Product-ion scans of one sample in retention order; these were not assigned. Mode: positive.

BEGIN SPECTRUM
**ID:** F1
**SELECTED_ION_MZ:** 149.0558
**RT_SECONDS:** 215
m/z (Th) | RelativeIntensity
---: | ---:
95.0439 | 8
96.0480 | 10
105.0339 | 100
106.0321 | 6
122.0191 | 7
122.0898 | 7
130.0890 | 7
132.0980 | 9
142.9884 | 7
144.0007 | 11
END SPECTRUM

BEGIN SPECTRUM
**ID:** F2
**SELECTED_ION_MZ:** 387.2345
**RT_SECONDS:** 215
m/z (Th) | RelativeIntensity
---: | ---:
105.0357 | 12
115.0853 | 13
124.9923 | 7
160.9395 | 13
163.0528 | 7
167.0092 | 14
168.9646 | 7
181.0595 | 9
185.0445 | 7
196.9415 | 9
198.9701 | 9
217.1354 | 8
221.0628 | 9
241.1235 | 11
243.0387 | 9
248.9811 | 7
249.9174 | 12
262.0400 | 9
264.9544 | 20
273.8074 | 12
286.1350 | 10
291.9218 | 8
297.0386 | 10
306.9230 | 10
312.0122 | 10
312.9126 | 11
325.1329 | 10
326.0898 | 12
329.0712 | 12
336.8916 | 10
338.8958 | 14
343.2094 | 10
349.1844 | 14
351.1682 | 7
368.2711 | 11
387.2350 | 100
END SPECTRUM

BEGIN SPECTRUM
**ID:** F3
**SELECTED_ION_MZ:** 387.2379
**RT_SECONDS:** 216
m/z (Th) | RelativeIntensity
---: | ---:
133.9692 | 6
155.0815 | 13
164.0049 | 12
188.8375 | 14
210.1202 | 10
219.0140 | 7
228.0518 | 10
244.9274 | 8
262.2025 | 6
272.0803 | 8
279.0408 | 9
286.9326 | 13
288.0307 | 7
308.0786 | 7
311.9488 | 12
326.9699 | 7
361.1282 | 8
371.1713 | 8
371.2035 | 8
385.2384 | 8
385.2845 | 6
387.2344 | 100
END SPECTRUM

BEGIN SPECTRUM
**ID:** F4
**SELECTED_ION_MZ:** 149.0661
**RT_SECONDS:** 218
m/z (Th) | RelativeIntensity
---: | ---:
89.0633 | 21
95.0472 | 21
105.0307 | 100
105.0493 | 24
119.0797 | 19
121.0340 | 23
131.0786 | 22
134.0064 | 17
140.9524 | 16
END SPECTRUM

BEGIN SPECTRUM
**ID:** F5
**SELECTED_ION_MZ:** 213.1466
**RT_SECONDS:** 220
m/z (Th) | RelativeIntensity
---: | ---:
93.0689 | 8
105.0304 | 15
143.9974 | 18
149.0585 | 14
149.9403 | 8
152.0033 | 8
153.0318 | 7
157.0164 | 9
167.9536 | 8
168.1363 | 5
184.1627 | 7
190.0078 | 8
191.0102 | 12
200.0911 | 10
213.1453 | 100
END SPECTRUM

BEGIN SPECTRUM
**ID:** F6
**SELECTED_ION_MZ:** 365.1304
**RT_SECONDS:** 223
m/z (Th) | RelativeIntensity
---: | ---:
110.0719 | 50
117.0906 | 67
136.0448 | 35
150.0271 | 52
179.0878 | 48
194.1542 | 100
233.1093 | 77
251.0999 | 37
253.0233 | 50
257.9786 | 60
268.9492 | 40
281.0637 | 58
290.0736 | 63
291.9365 | 44
297.0392 | 69
304.1915 | 44
306.1266 | 37
319.1132 | 44
328.0957 | 50
334.0959 | 56
341.0216 | 65
341.0764 | 48
360.2311 | 40
363.2194 | 40
END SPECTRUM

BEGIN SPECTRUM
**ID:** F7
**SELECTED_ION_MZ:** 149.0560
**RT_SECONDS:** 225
m/z (Th) | RelativeIntensity
---: | ---:
105.0308 | 17
110.0464 | 4
132.0016 | 2
149.0598 | 100
END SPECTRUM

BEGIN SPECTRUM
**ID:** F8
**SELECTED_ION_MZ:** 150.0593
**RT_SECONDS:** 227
m/z (Th) | RelativeIntensity
---: | ---:
77.0397 | 20
91.0482 | 16
105.0338 | 100
107.0231 | 17
107.0788 | 17
116.9304 | 14
128.0195 | 16
130.9789 | 13
131.0305 | 16
132.0002 | 21
133.0600 | 11
133.9642 | 13
146.0302 | 12
END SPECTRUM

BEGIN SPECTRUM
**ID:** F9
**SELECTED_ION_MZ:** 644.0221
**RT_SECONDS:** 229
m/z (Th) | RelativeIntensity
---: | ---:
149.0578 | 100
164.0792 | 46
170.9068 | 46
234.0157 | 52
240.8797 | 48
247.9364 | 41
249.0606 | 37
252.9712 | 37
257.0138 | 39
258.9452 | 43
285.0628 | 43
293.9217 | 48
308.0047 | 69
321.0388 | 65
321.1032 | 48
330.0191 | 43
337.1062 | 69
341.2319 | 39
387.9774 | 50
391.9246 | 52
402.1882 | 50
413.9984 | 57
449.1331 | 41
449.4778 | 65
452.5013 | 52
464.1681 | 43
475.5553 | 41
494.9711 | 39
497.1378 | 46
526.6868 | 39
527.2261 | 48
550.4498 | 46
598.8797 | 39
602.0218 | 94
605.9667 | 44
628.2477 | 41
END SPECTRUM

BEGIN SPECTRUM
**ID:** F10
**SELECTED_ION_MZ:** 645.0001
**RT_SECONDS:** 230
m/z (Th) | RelativeIntensity
---: | ---:
124.9904 | 46
158.9633 | 50
178.9966 | 39
179.0204 | 46
197.0768 | 46
229.9631 | 74
238.9630 | 44
254.9475 | 59
273.9953 | 76
275.0978 | 59
277.1583 | 72
331.9545 | 52
341.1289 | 57
384.9197 | 50
396.0489 | 44
402.1998 | 44
405.2524 | 52
419.0441 | 70
419.0858 | 52
443.3067 | 57
453.1001 | 46
474.0503 | 78
484.8126 | 100
486.3130 | 46
494.1732 | 57
501.4781 | 46
540.0792 | 67
546.4667 | 44
553.2955 | 67
559.9355 | 63
571.7957 | 61
578.0058 | 61
578.7588 | 46
583.0109 | 52
600.8199 | 46
622.0160 | 70
END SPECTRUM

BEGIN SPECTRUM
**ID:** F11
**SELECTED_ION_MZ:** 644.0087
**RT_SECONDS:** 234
m/z (Th) | RelativeIntensity
---: | ---:
115.9632 | 5
134.0104 | 5
151.0049 | 4
172.1192 | 4
220.0283 | 6
238.9772 | 4
245.9479 | 4
302.9722 | 4
310.9286 | 4
312.9081 | 5
312.9464 | 5
320.8956 | 4
327.0899 | 4
328.9205 | 4
335.0039 | 5
340.9100 | 4
361.0261 | 4
433.8887 | 4
442.9463 | 4
450.9638 | 4
460.7443 | 5
486.7771 | 5
506.8433 | 4
513.8261 | 4
535.5803 | 6
548.4618 | 5
550.5364 | 4
556.5460 | 4
576.9679 | 4
589.1512 | 4
592.4554 | 5
607.1052 | 6
628.6006 | 7
638.9968 | 4
641.0094 | 5
644.0081 | 100
END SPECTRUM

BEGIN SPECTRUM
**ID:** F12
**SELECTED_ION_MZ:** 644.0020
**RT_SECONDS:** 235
m/z (Th) | RelativeIntensity
---: | ---:
149.0612 | 100
169.0322 | 45
188.2208 | 37
261.9455 | 45
289.9247 | 37
303.9509 | 46
329.1404 | 86
359.0226 | 43
361.2252 | 84
371.0853 | 63
373.9715 | 50
379.0724 | 37
404.9568 | 54
414.2560 | 36
427.1374 | 41
463.4614 | 48
465.9832 | 54
484.5142 | 64
488.0539 | 43
491.8928 | 46
500.9214 | 50
502.4096 | 68
522.0153 | 50
532.9913 | 48
556.8683 | 48
568.4324 | 50
569.5029 | 66
580.7561 | 39
602.0297 | 59
604.8455 | 39
609.4786 | 41
616.4390 | 37
618.9175 | 37
628.7132 | 43
641.0068 | 71
641.2389 | 43
END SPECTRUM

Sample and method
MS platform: impact
Method: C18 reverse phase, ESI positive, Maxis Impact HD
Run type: blank
Project: Malawi Legume Study
Keywords: Stool, metabolomics
